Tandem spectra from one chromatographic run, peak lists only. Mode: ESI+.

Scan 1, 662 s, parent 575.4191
120.9653|77
169.0792|77
197.1667|80
232.9155|82
247.1590|78
248.9833|97
277.1361|66
291.2257|82
318.0171|62
334.2974|62
341.2100|77
342.9068|85
344.8147|89
348.9178|100
350.2239|69
374.8855|58
380.8975|69
394.9373|97
405.9286|80
408.0042|100
433.0763|89
510.8419|57
513.0664|74
529.8536|57
537.3654|63
544.3124|63
546.4131|88
573.2896|85

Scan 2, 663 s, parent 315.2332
105.0310|50
160.9880|46
176.9318|63
187.9382|37
189.1624|56
193.1162|57
206.9056|56
210.0982|51
224.9362|23
231.9052|62
241.9338|46
245.0984|30
245.8530|51
253.1711|41
255.1700|54
257.0619|43
257.9465|43
258.2726|47
267.9339|32
270.8672|24
273.0333|40
298.1472|24
299.1446|47
300.1229|51
311.1588|49
313.2123|80
313.3638|100

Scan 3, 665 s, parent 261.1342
95.0843|79
138.9348|94
139.0169|74
154.9698|83
169.9683|64
178.0719|36
203.1412|73
205.0917|77
207.8714|98
215.0220|77
219.1093|80
219.8907|71
222.1897|56
236.1155|68
245.9684|47
253.1426|76
259.1336|100
259.2810|38

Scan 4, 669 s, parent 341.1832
105.0005|71
107.9618|88
112.9944|87
115.0558|80
127.0403|78
130.0641|71
141.1014|71
159.0822|82
161.0538|71
171.0336|71
183.0304|72
184.0381|74
205.0491|75
223.0688|76
229.0682|74
231.0756|71
233.0857|79
241.0759|100
243.1147|67
264.9584|67
267.0975|82
271.0967|89
275.1100|80
276.9442|74
303.2254|83
311.9177|75
318.0954|75
338.3452|89

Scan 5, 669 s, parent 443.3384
135.0080|5
187.9410|4
190.9679|4
216.1793|6
223.0331|8
226.1618|9
234.1930|9
237.1137|6
271.2376|6
291.9532|5
320.8130|6
329.2517|5
340.1927|5
341.1845|7
341.2507|7
345.1625|5
379.0086|8
379.9700|11
381.9705|8
383.1733|5
389.2629|5
394.6727|8
421.7744|9
423.6607|6
426.3234|10
438.3149|7
441.3618|6
443.3339|100

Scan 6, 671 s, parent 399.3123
106.0739|11
107.0847|15
115.9627|23
130.0616|12
229.0742|13
230.0904|11
245.0923|11
247.0497|11
282.8741|11
292.8992|9
302.8980|13
305.0805|14
317.1767|10
324.2154|12
338.1731|14
339.2499|14
341.1764|9
343.2093|13
349.9932|16
354.1269|14
359.9971|11
367.9892|11
369.0057|11
371.7672|13
375.2018|11
375.9616|16
379.2294|13
399.3081|100

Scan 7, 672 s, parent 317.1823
97.1016|11
105.0331|10
107.0167|14
128.9879|10
133.0311|10
143.0846|13
147.0492|13
148.0137|10
157.0180|10
157.1028|16
159.0897|13
167.0408|11
167.0873|10
181.0587|11
184.0432|11
191.0420|10
228.1834|9
241.1172|9
250.2190|11
253.1141|10
274.1591|12
279.1309|12
280.1559|10
293.1307|11
297.1515|9
303.1646|13
315.2903|11
317.1782|100

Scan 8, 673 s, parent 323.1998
119.0888|100
212.9201|56
232.2173|59
242.9283|55
259.1624|47
264.0519|64
265.2595|95
267.1558|61
276.1662|67
277.0996|86
278.1475|55
280.2424|89
282.2617|72
283.1317|84
285.1701|86
285.2702|67
289.2219|78
303.1764|70
307.2637|61
317.1906|47
320.8376|66
321.1585|59
321.1978|39
321.2417|83

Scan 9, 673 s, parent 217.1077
127.0312|58
130.9914|46
137.1273|37
139.0192|50
152.0945|71
155.1036|58
162.1414|60
163.0779|100
164.1012|58
170.1055|65
175.1125|30
182.1141|59
184.1162|68
191.1135|77
193.1216|55
193.1908|39
201.0052|49
202.1241|72
211.2020|34
212.2166|73

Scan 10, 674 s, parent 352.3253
93.0691|11
95.0921|12
96.0922|12
109.0983|14
123.1128|14
124.0122|12
131.0848|12
161.1308|14
184.0717|20
205.0803|11
251.1942|19
263.2311|16
265.2206|12
267.1605|36
285.1731|69
286.1740|19
293.1783|14
303.1861|57
304.1966|12
310.6744|13
311.2146|13
313.2915|16
317.2862|15
319.7513|15
321.1910|12
332.2139|18
335.2930|100
336.2944|31

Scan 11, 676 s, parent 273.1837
111.0753|20
130.1001|31
138.1360|24
143.0869|24
145.1008|28
154.0768|23
155.0838|27
159.1198|28
167.0590|28
169.0999|32
173.1350|32
174.9492|41
189.1241|19
192.0666|25
200.9884|28
203.0448|26
203.9390|24
210.1443|22
211.2122|30
212.2055|53
229.2182|48
230.2192|100
230.9696|29
231.2156|40
248.2334|24
251.1927|29
253.1932|36
271.2086|38

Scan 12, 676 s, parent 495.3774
111.1173|13
229.2148|16
232.1385|12
247.2247|13
248.1852|13
266.1971|12
266.7007|19
267.0648|12
267.1651|26
268.1913|12
275.2047|13
275.7130|12
285.1740|67
286.1723|16
303.1839|100
304.1827|18
312.2796|12
321.1924|20
362.3880|13
363.3040|13
371.2977|23
371.7983|18
372.4465|12
373.2535|13
380.1676|16
380.3036|15
380.7460|13
433.7972|13

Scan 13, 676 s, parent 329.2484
142.0746|6
147.1143|6
154.9723|7
155.0912|8
158.0671|11
188.1564|8
198.8694|8
210.1241|10
226.1586|7
241.0956|9
267.1595|16
271.2309|9
273.1780|6
281.2429|7
285.1826|9
286.3098|15
287.1813|7
287.2386|7
287.2791|8
294.6831|9
298.8485|9
300.1573|7
303.1837|23
304.7224|8
305.1081|6
313.1559|7
327.2250|8
329.2451|100

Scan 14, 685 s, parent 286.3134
117.0648|9
123.1120|8
124.1188|6
131.0782|6
133.1025|8
134.1008|5
144.9956|7
145.1010|6
163.1112|9
187.1099|10
202.1301|7
205.9250|10
212.1371|7
217.1637|6
227.1807|8
229.1497|9
245.0737|6
248.9742|7
254.1572|8
259.1115|7
261.8707|7
264.9003|8
268.2992|9
269.2227|13
279.7334|8
284.0873|12
284.2059|12
286.3109|100

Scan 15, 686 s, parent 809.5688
135.0034|7
173.0803|7
184.0728|100
186.2099|6
203.1273|8
218.9417|7
320.2716|7
329.2555|6
330.9115|6
348.0044|7
401.1238|6
411.2068|8
453.2355|7
459.8691|7
462.8828|6
476.8552|7
508.2191|9
532.7718|9
580.3308|7
603.5127|8
605.5923|10
667.3348|7
695.8422|7
764.1772|6
770.8099|6
772.8224|8
789.4756|7
807.4708|8

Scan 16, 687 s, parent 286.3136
135.1144|42
149.0935|35
159.1124|100
175.1180|35
177.1252|37
182.0914|53
185.1333|53
186.1121|35
201.1269|47
203.1767|43
219.1714|42
220.9487|36
227.2106|36
229.1587|33
229.1949|46
231.2089|56
237.1046|40
244.2612|47
248.2274|39
252.1180|58
252.1559|42
266.2202|36
268.1721|44
271.2542|37
271.9167|53
282.9178|40
284.2057|33
284.3322|34

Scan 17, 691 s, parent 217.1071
92.9060|59
112.9690|59
133.9279|72
137.0459|90
139.9854|80
150.1423|49
172.0330|64
173.0696|82
182.1691|75
184.0245|82
188.1428|80
201.0984|100
213.0797|98

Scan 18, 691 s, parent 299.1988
111.1152|65
124.1231|53
150.1374|81
172.1780|51
176.9397|55
182.1557|75
200.9715|42
201.1831|63
202.0988|47
207.0401|57
207.8743|69
211.1095|40
219.9822|37
220.2141|100
229.0771|53
230.9122|53
236.0697|54
237.2223|60
237.9693|63
238.2180|63
239.2359|46
240.2435|40
243.1487|53
245.0797|37
256.2339|75
257.2462|67
259.1113|52
293.1785|55

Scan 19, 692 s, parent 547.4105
153.1296|8
181.1659|8
196.1648|8
225.0378|7
237.2177|7
250.1718|8
283.1552|8
293.1792|39
293.2364|8
294.1816|19
295.1856|9
311.1890|100
312.1885|47
313.1859|9
314.1922|8
329.1987|69
330.1990|17
349.1782|7
366.8869|10
383.1962|7
398.4016|8
464.3135|9
477.3459|9
481.1144|8
491.3524|8
505.1365|10
545.3989|12
547.4028|47

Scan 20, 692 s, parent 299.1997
105.0719|5
110.1037|9
121.1019|6
123.1164|6
136.1188|7
137.1275|7
140.9643|5
141.1676|5
145.0626|6
154.9650|6
164.1535|6
167.1466|6
181.1044|7
185.0140|6
185.1578|6
187.1615|6
201.1155|5
206.1134|7
219.2047|10
223.0955|7
227.1205|6
238.1229|5
238.2225|6
256.2361|5
275.2577|5
293.1820|5
297.2205|10
299.1964|100

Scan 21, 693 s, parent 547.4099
95.0825|4
228.0633|5
237.2270|6
241.1019|4
252.0610|4
255.1860|4
263.0667|3
275.2048|4
293.1798|52
294.1848|6
295.1816|3
299.1378|4
299.1973|7
310.9904|3
311.1893|100
311.3029|3
312.1913|13
313.9946|4
329.1548|3
329.1984|37
330.2040|9
345.2105|3
347.2213|4
411.1662|3
420.3084|4
420.8716|3
439.2696|4
545.4106|3

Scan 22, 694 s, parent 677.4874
117.9579|6
184.0732|8
222.0210|6
231.0635|8
264.2731|7
264.8515|8
299.1929|8
325.2267|6
329.2372|7
341.8244|6
347.2472|7
351.1409|6
353.2623|10
370.2026|7
417.3233|6
426.3206|8
429.1510|7
429.8315|8
435.8268|9
436.4835|6
465.0516|7
466.1380|6
468.1985|6
532.3214|6
538.5012|7
574.8873|7
609.8112|7
677.4787|100

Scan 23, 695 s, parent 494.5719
130.9984|63
135.0010|61
181.0508|81
183.9976|73
225.9314|70
233.1222|57
246.1340|76
252.9466|80
264.1750|69
269.9380|66
274.1362|59
292.9742|100
294.1881|77
336.1997|80
352.9407|77
353.2632|84
365.7520|66
379.1674|66
395.8477|71
412.9154|77
418.3278|71
431.1901|90
433.0932|60
440.2085|93
442.1983|57
442.5123|73
452.2739|59
471.8400|90

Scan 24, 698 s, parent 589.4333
184.0813|4
190.1217|5
231.1669|3
231.9568|4
263.1086|4
288.2381|4
299.9990|5
331.2191|3
332.0817|3
343.2572|4
368.1813|4
375.2281|5
396.2200|3
418.2057|5
426.3151|5
484.2102|3
493.1100|3
493.8483|6
508.1649|3
518.7578|4
521.8384|3
525.4059|3
526.8439|3
535.7706|3
549.2082|4
562.2646|3
584.0086|4
589.4292|100

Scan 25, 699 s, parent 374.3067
95.0650|38
196.1426|37
221.9407|31
223.2471|36
274.8946|24
276.9839|31
288.9244|22
300.2368|36
308.2031|31
311.1870|35
314.9513|32
317.2370|17
323.1699|30
323.2951|18
323.8142|30
326.7395|26
326.9590|33
330.7231|22
331.2579|37
334.3049|22
337.3173|23
339.9981|42
356.8887|19
358.1342|43
368.1881|40
368.3179|17
372.1856|21
374.3032|100

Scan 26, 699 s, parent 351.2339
94.0760|50
96.9977|43
113.0959|48
145.0989|51
168.0844|42
171.1272|46
179.0453|64
183.1159|45
184.0974|50
205.0661|38
207.1347|36
209.0467|38
211.0834|38
229.1404|56
249.0682|40
265.2661|42
267.1625|37
285.9484|42
307.1801|42
309.2161|100
310.2236|45
311.2220|47
312.1566|44
313.2934|45
314.1958|38
329.2552|45
331.2986|50
349.1845|62

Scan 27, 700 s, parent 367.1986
97.9660|5
123.0148|5
130.0593|5
131.0166|5
133.0335|5
155.0021|5
161.0284|5
167.1002|5
175.0241|5
177.0589|6
178.0905|5
183.0349|6
195.0403|6
201.0618|5
201.1747|5
205.0167|5
210.1473|6
213.1671|5
217.0902|5
229.1947|5
277.1197|6
309.2247|11
327.2303|5
329.2487|6
339.3928|6
345.1660|6
365.1410|9
367.1937|100

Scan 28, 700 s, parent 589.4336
133.0932|4
184.0671|4
188.9901|5
190.0064|3
208.0637|4
216.9202|4
259.0408|5
298.9863|3
324.9145|3
345.2511|4
368.1972|4
405.1312|4
422.3098|4
426.3159|7
427.3224|5
461.4106|5
510.3834|4
515.3411|4
523.0045|4
529.0981|3
541.3033|4
542.3596|4
554.3269|3
569.3416|6
587.2497|4
587.3268|4
587.4426|3
589.4258|100

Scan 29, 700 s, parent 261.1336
106.0718|71
121.0625|67
135.0010|62
143.0822|69
151.0728|100
156.8884|60
158.9241|89
171.0335|78
195.0403|77
202.1101|78
231.0665|56
233.1616|65
235.0526|49
244.2361|81
252.9021|68
259.2042|77

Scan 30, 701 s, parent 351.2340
144.0002|48
150.1301|40
159.0747|37
164.1497|38
165.0229|48
175.1126|47
184.0705|36
184.1137|36
186.1310|32
186.1527|45
188.1456|38
193.0637|36
195.0376|30
197.1333|42
212.1456|32
223.0687|35
239.1743|33
264.2850|59
273.1649|32
281.0061|37
309.2189|100
313.2089|35
313.2934|42
327.1713|35
329.2372|32
334.1375|35
349.1793|32
349.2117|36

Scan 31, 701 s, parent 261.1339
129.0716|8
164.9948|9
179.9572|5
180.9490|8
194.9320|5
200.1485|10
201.1013|7
203.1461|10
213.1294|10
219.1035|11
222.1912|10
223.0479|9
223.1817|7
223.8958|9
233.1043|7
243.0743|6
251.1329|9
258.9480|8
259.0921|5
259.1177|7
259.1658|15
259.2029|15
259.2838|9
261.1299|100

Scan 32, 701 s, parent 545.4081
162.9434|5
174.0108|5
174.9678|4
210.9848|5
240.0338|5
253.9920|3
261.0852|5
264.2688|4
288.1434|6
289.1037|4
305.2439|5
335.1386|5
367.1958|8
371.1880|3
380.8744|5
385.2017|4
386.2101|4
400.3506|5
404.8308|3
435.2785|4
441.8886|3
449.2274|3
477.1721|5
478.2813|3
488.8017|4
497.3483|5
537.3425|5
545.4012|100

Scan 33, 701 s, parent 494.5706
134.9895|13
147.1168|13
165.0536|13
243.2823|10
270.3138|8
271.3097|10
282.3287|10
290.1706|11
294.9019|8
314.9971|9
319.1895|8
329.0205|7
332.2013|9
343.1908|10
385.1431|10
406.7833|13
408.2094|9
423.2756|7
429.1509|10
430.8182|9
433.1386|12
435.1747|9
454.2228|7
461.4406|9
491.0879|13
492.2706|7
492.5311|11
494.5663|100

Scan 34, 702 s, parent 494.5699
193.0527|65
209.0538|94
242.2807|91
245.9373|71
246.0372|88
262.8827|67
270.3141|56
271.3228|61
292.2354|68
296.8361|53
313.1948|42
341.8795|74
367.9208|100
374.2887|50
392.0320|88
404.1345|68
431.3760|62
434.2370|50
439.2445|77
449.2781|67
456.2993|50
460.7441|76
490.8454|74
491.3610|73
491.3923|39

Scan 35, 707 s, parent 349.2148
95.0824|6
109.0709|6
117.0668|8
118.0724|7
190.1299|6
198.1405|5
235.9657|6
236.9083|4
237.8987|6
239.1712|5
247.9325|5
281.2329|7
284.1809|6
287.2455|4
288.2297|6
293.0183|5
300.9199|5
305.2369|5
309.2169|75
310.2208|11
315.7672|6
324.2225|6
326.2144|6
327.2290|11
328.2338|4
332.7855|7
334.7379|7
349.2105|100

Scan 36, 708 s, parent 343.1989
105.0351|100
107.0869|73
109.0979|65
110.9705|64
119.0823|69
128.9970|65
148.0185|85
161.1320|77
165.0334|88
169.0173|66
180.0372|65
181.1069|67
189.1241|67
189.1624|66
191.0393|72
191.1796|77
203.1384|80
229.0500|78
239.1004|86
245.0809|74
256.2616|65
269.1439|70
305.2472|91
307.0894|65
321.1373|70
322.0616|76
327.2036|73
336.9407|71

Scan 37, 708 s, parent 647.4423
109.1021|4
181.0507|4
211.0628|3
213.0974|4
277.1792|3
277.9783|4
286.2176|4
307.1940|4
328.2195|6
342.2401|4
343.1938|100
343.2596|4
344.1987|38
345.1991|4
345.2274|3
360.1254|4
360.1631|4
361.1647|4
361.2050|34
362.2112|5
438.2885|4
489.1756|4
496.2081|4
507.4360|4
581.0927|4
602.0511|4
644.0162|6
645.4559|3

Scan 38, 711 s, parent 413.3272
144.9619|86
168.9810|68
189.1296|81
193.1467|63
215.0338|53
223.0479|51
231.2087|76
264.9648|69
281.1787|65
296.2911|58
303.1058|56
313.2054|46
317.1838|83
333.2613|54
337.2112|60
348.8808|45
353.2619|65
367.1920|51
368.3446|59
371.2647|56
371.7442|97
380.1872|63
389.1960|54
396.2556|69
401.8412|95
402.2802|65
405.3436|63
411.1772|100

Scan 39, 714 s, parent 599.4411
159.1399|2
175.0889|2
177.0483|2
225.1811|2
262.1152|2
270.1112|2
285.9719|3
303.2172|7
304.2128|3
319.1432|2
319.1943|80
320.1979|11
321.2287|7
322.2292|3
325.2071|2
329.2227|2
330.1984|2
337.2047|100
338.2100|24
339.2077|5
340.3945|2
351.2340|2
355.2155|12
545.3716|2
561.4342|3
563.3692|2
596.3369|2
599.4383|9

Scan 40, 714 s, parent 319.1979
97.9666|19
98.9736|17
105.0004|16
110.9726|17
111.1152|16
119.0867|17
121.0997|19
147.1240|20
153.0213|18
155.0393|16
158.0247|15
161.1292|16
165.1380|17
165.1559|20
167.1774|17
169.1025|16
175.1494|16
179.0719|15
179.1758|21
187.0661|16
189.0393|19
219.2095|17
245.2198|23
249.0525|16
263.2368|31
281.2530|19
299.0826|16
319.1944|100

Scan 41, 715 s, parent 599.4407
150.1325|4
181.0239|4
256.2138|6
267.1104|4
307.1836|4
319.1503|4
319.1941|61
320.1986|16
321.2001|4
323.1877|4
325.2101|4
327.2324|5
337.2047|100
338.2097|25
339.2072|6
339.2498|4
344.9146|4
355.2167|14
356.2179|10
360.2236|4
381.1074|4
392.2368|6
403.2586|4
514.1400|4
522.0991|4
528.2744|4
596.5215|4
599.4412|9

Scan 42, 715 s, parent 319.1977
97.0996|24
105.0922|25
110.9747|31
115.0728|31
120.0922|27
123.1207|26
124.9893|24
133.0977|51
143.1060|30
147.0637|25
147.1124|29
149.1297|30
153.1272|28
165.1354|26
179.1411|25
194.1575|24
199.0716|29
211.1438|24
239.1004|27
241.1543|24
249.2347|32
263.2354|74
277.7063|27
296.1575|25
299.1274|29
303.2292|43
317.1589|24
319.1958|100

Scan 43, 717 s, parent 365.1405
144.9452|45
153.0140|54
168.0123|44
171.0622|39
178.9282|47
181.0134|75
184.0787|42
227.0906|34
227.9101|29
241.0989|35
245.0954|37
247.0998|66
255.1161|37
264.2680|54
281.1964|44
281.9478|47
298.9899|33
303.7611|47
307.0622|40
319.1950|99
323.2022|56
324.2478|43
325.2118|41
334.9894|52
337.2082|96
338.1992|100
342.1704|33
362.2323|29

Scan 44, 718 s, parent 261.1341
117.9536|8
120.0813|11
123.1186|8
132.9050|6
153.9337|8
190.9432|5
198.0986|9
203.1442|6
204.1417|8
222.1879|9
228.9177|5
255.9178|5
259.1595|7
259.2860|9
261.1311|100

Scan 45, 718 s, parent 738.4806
184.0694|78
185.0737|73
202.0084|74
220.9368|56
245.1297|55
294.0653|56
310.2294|80
336.1451|52
338.9715|55
351.3014|66
361.2633|75
372.2971|82
406.9521|55
425.7936|61
507.1830|54
533.3643|69
556.4894|53
591.7389|100
600.4997|52
616.1774|53
681.8541|54
687.8694|52
695.5217|68
696.4562|56
734.6227|71
735.9826|78
736.4856|60
736.5443|52

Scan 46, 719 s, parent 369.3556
105.0702|8
106.0657|10
107.0836|14
110.9782|11
111.1195|15
133.1001|14
136.9411|10
147.1157|17
159.1189|18
161.1304|26
172.1233|9
175.1465|17
177.1676|9
184.0733|16
193.1955|11
215.1765|13
217.1930|8
219.9528|8
252.0990|8
289.9204|8
300.2025|9
309.2169|32
310.2208|10
327.2290|14
329.2478|13
339.9982|9
365.1928|8
369.3506|100

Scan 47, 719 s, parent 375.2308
125.0495|8
140.9171|6
170.9555|4
180.9571|8
183.0729|7
185.0195|6
185.1143|8
197.0887|8
220.9368|6
237.1168|4
247.0466|6
278.2739|4
291.1241|4
324.9685|3
328.7103|3
331.1178|6
331.1648|4
331.9476|4
337.1961|9
352.1698|6
352.2607|6
355.3040|5
373.2254|8
373.2327|7
373.2808|4
375.2265|100

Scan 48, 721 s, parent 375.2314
135.0034|4
137.0903|5
159.1200|4
172.1285|8
200.1121|5
202.9316|5
212.9930|6
229.1949|5
248.9177|5
267.0912|6
274.9904|5
287.1749|7
293.1685|5
319.1933|6
334.1559|5
336.7147|6
343.3533|6
348.8328|6
352.1786|4
361.1613|4
363.1610|5
369.2048|11
373.1579|6
373.1886|14
373.2809|6
375.2259|100

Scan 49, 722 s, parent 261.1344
140.8982|55
145.0986|43
196.1148|37
204.1382|77
209.0842|77
221.2209|48
230.1297|71
238.9529|58
242.9224|53
245.2232|100
249.1154|54
259.0826|49
259.2364|64
259.3133|48

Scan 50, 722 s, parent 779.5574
98.9875|11
134.9988|10
146.9769|9
148.8867|7
150.1278|11
151.1243|8
178.0853|8
184.0787|16
195.0269|7
223.8840|10
316.0083|10
323.1092|11
340.3065|8
369.2105|8
374.9899|10
404.9071|7
422.2692|10
461.8898|9
472.6965|7
494.5829|12
501.1816|8
523.2643|12
556.4941|8
582.4425|8
674.1381|8
776.6166|8
777.1324|8
779.5475|100

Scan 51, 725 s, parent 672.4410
107.9680|6
121.1020|5
184.0787|4
239.0791|4
251.2340|4
280.8929|5
312.2237|5
327.2291|4
361.1954|4
390.3004|4
406.2780|6
410.0978|4
421.0229|7
421.9136|4
460.2746|5
462.7715|5
494.5565|4
518.1736|4
543.1761|4
625.7042|5
642.9210|5
661.4510|6
667.0778|7
669.9542|5
670.0057|5
670.2839|5
670.3973|4
672.4310|100

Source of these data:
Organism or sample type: Fusobacterium periodonticum
Instrument: maXis
Material: biofilm extract
Title: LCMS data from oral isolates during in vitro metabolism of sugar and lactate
